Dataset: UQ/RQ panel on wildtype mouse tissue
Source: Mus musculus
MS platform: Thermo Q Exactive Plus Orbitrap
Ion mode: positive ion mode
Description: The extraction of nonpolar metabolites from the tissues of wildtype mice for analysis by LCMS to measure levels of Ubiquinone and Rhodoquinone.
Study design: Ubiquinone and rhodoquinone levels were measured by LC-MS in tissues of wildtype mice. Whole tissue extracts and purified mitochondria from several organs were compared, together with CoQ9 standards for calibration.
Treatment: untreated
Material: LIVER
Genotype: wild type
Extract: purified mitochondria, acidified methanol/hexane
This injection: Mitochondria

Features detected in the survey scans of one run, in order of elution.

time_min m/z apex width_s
4.75 600.6 5.8e4 4
4.75 900.7 4.8e4 10
4.75 629.6 4.2e4 5
4.75 636.6 3.7e4 4
4.75 650.6 3.5e4 5
4.75 824.7 3.3e4 7
4.75 720.6 3.1e4 2
4.75 760.2 3.1e4 4
4.75 859.7 2.8e4 17
4.75 611.6 2.4e4 2
4.75 760.7 2.2e4 2
4.75 655.6 2.0e4 4
4.75 654.6 1.7e4 5
4.75 641.5 1.4e4 2
4.76 926.7 9.7e4 7
4.76 931.7 9.6e4 6
4.76 983.7 9.4e4 6
4.76 784.7 8.5e4 4
4.76 658.6 7.9e4 4
4.76 841.7 7.7e4 10
4.76 743.5 4.9e4 2
4.76 604.5 4.9e4 2
4.76 722.7 4.6e4 7
4.76 822.7 4.2e4 8
4.76 905.7 3.9e4 6
4.76 694.6 3.8e4 7
4.76 780.7 3.6e4 10
4.76 818.7 3.3e4 5
4.76 852.7 3.3e4 4
4.76 880.7 3.2e4 4
4.76 825.7 3.1e4 10
4.76 652.6 3.1e4 2
4.76 989.7 2.6e4 7
4.76 873.7 2.5e4 14
4.76 678.6 2.3e4 6
4.76 817.6 2.3e4 7
4.76 696.6 2.2e4 4
4.76 673.5 2.0e4 3
4.76 992.7 1.9e4 9
4.76 679.6 1.8e4 4
